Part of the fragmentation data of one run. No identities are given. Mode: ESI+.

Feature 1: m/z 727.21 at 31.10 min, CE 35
287.15;41
432.97;100
594.89;48

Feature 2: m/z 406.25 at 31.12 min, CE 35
209.24;4
227.15;26
388.69;100

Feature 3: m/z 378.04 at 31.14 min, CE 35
308.06;5
309.09;22
309.94;100
310.90;14

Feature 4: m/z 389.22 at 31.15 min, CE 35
371.15;100
372.24;9

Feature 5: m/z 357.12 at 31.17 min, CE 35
177.08;100
311.07;18
339.02;38

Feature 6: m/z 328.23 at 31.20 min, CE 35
250.92;5
283.11;100
284.15;12

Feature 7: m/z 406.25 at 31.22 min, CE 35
227.13;21
387.43;6
388.68;100

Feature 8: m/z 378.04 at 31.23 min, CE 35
308.07;5
309.25;22
309.99;100
311.09;13

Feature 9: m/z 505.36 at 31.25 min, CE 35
271.32;32
415.25;4
432.81;10
459.11;100
460.13;29
485.94;7
487.00;15
488.03;9

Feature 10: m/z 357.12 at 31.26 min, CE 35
177.03;100
311.15;42
339.00;41

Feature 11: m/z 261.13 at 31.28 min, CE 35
97.99;100
99.10;6
100.09;6
122.19;5
126.11;6
139.96;6
144.17;11
162.09;7
204.14;11
213.84;11
215.10;12
217.21;6
218.88;17
219.89;11
220.98;13
226.07;6
238.19;6
239.07;4
240.10;6
242.08;36
243.10;18
244.16;20
246.14;7
261.09;50

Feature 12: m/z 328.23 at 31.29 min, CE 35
133.17;5
250.87;4
283.11;100
284.15;13

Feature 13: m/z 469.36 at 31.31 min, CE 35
235.29;33
271.31;6
289.13;14
292.85;5
297.25;9
305.06;10
307.13;100
308.09;14
309.26;7
311.24;15
312.34;5
313.25;5
335.01;6
338.75;5
349.35;6
395.60;9
397.20;8
400.37;8
405.07;7
409.13;5
411.21;10
422.85;31
423.95;8
425.02;29
426.09;7
427.27;7
428.00;12
429.22;11
436.55;6
441.93;5
451.01;42
452.01;27
453.12;5
456.99;5
460.39;6
462.56;5

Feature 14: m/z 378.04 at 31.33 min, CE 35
307.92;5
309.12;25
309.92;100
310.90;15

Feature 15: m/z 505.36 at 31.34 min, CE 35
177.02;4
265.08;4
271.24;47
341.99;5
397.21;13
398.30;9
402.00;8
432.38;5
441.09;6
458.21;7
459.17;100
460.16;27
461.14;8
475.20;5
486.15;17
487.03;18
488.04;7
495.32;4

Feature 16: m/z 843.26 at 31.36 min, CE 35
287.12;89
432.95;100
594.83;4

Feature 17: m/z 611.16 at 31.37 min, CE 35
195.09;11
236.16;6
303.26;9
365.23;13
366.27;6
368.14;10
397.24;95
398.21;24
436.22;12
447.18;5
448.26;100
449.16;50
450.17;7
577.28;22
578.40;8

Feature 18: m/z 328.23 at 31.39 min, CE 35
250.92;5
283.16;100
284.13;14
309.06;6

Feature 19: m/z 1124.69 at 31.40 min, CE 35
994.59;9
995.62;5
1065.64;100
1066.68;68
1067.69;24
1068.71;5
1095.67;4
1105.63;30
1106.68;17
1107.69;6

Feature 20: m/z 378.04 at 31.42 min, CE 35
307.99;6
309.22;26
310.00;100
310.93;14

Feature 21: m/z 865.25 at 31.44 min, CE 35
433.14;21
717.19;6
719.12;100
720.20;26

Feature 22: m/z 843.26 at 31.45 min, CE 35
287.12;88
433.02;100

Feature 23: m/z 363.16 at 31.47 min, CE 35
201.10;6
204.09;6
205.10;11
249.11;8
273.29;9
274.24;5
315.36;5
316.11;21
317.12;7
318.12;8
319.07;15
320.32;13
321.03;22
321.92;6
331.04;29
331.98;4
342.15;12
343.91;40
345.04;100
346.11;12
349.46;5
350.52;5
353.04;60
353.71;20

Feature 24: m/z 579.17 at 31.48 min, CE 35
271.12;53
272.08;10
416.94;100
417.98;19
446.14;6

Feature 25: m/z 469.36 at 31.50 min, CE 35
235.21;5
307.09;7
311.11;100
312.07;16
313.21;4
397.18;5
451.06;10
452.15;7

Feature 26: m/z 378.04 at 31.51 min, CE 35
308.10;6
309.22;28
309.99;100
310.97;15

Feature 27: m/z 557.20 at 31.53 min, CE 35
260.08;6
378.02;72
379.12;5
520.03;13
537.92;8
540.04;100
541.21;7

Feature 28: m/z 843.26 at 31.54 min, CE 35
287.10;84
288.10;18
433.05;100
434.01;26
594.10;7
767.70;4
807.24;6
824.52;7
825.30;5
833.04;6

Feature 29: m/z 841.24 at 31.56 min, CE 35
287.15;84
432.50;8
433.11;100
570.33;11
593.96;6
695.22;6
711.03;7
712.04;6
765.10;9
767.33;7
768.22;6
810.58;5
818.95;5
822.57;4
823.25;4

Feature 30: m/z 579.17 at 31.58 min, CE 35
271.12;56
272.13;11
416.96;100
417.98;15
446.19;8
532.18;4
560.12;5

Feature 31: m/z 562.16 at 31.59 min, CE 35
266.19;4
282.08;14
400.11;100
401.19;18
446.15;44
447.21;12
474.13;13
474.79;20
475.48;7
511.91;4
544.21;5

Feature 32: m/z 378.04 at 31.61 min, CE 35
308.11;7
309.23;26
310.00;100
311.09;13

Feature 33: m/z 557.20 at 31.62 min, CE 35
260.13;10
378.02;75
462.39;5
471.70;7
520.00;6
538.15;4
539.49;7
540.12;100
541.20;11

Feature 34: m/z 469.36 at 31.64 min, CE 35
235.20;11
307.08;9
311.12;100
312.11;17
313.23;11
390.19;4
422.98;11
423.95;4
425.06;8
451.01;12
452.06;7
460.51;4

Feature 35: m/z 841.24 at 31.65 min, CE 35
287.12;93
432.98;100
570.45;8
711.03;6
711.91;5
764.74;5
765.52;7
767.34;5
768.28;7
795.88;4
818.78;5
822.14;5
823.11;6

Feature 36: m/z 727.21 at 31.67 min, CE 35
287.13;44
383.21;5
419.10;41
432.96;100
529.05;6
547.06;9
564.93;43
581.03;33
709.04;5

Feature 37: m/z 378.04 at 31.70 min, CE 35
308.17;7
309.15;21
309.92;100
310.91;12

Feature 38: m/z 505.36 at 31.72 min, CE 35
245.13;4
257.19;18
271.21;100
328.94;8
342.45;13
345.09;16
347.04;9
365.19;6
371.06;5
412.87;4
419.10;4
430.74;8
432.73;4
441.21;5
451.27;7
457.63;5
459.19;85
460.17;18
461.27;11
462.15;4
469.01;5
482.58;5
483.49;6
485.56;10
486.17;17
486.92;29
487.87;10
488.92;5
489.74;4
495.64;5

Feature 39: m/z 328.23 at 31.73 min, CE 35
283.12;100
284.19;12

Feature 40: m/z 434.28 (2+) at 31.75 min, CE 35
203.11;6
287.16;13
297.92;5
333.31;30
375.99;14
389.20;4
389.88;100
594.30;6
665.32;67
666.35;25
667.45;5
778.40;4

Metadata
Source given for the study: Lotus japonicus
Instrument: LTQ-FT (Thermo Fisher Scientific)
Sample: tissue: leaf; ecotype: MG-20; organism: Lotus japonicus
Data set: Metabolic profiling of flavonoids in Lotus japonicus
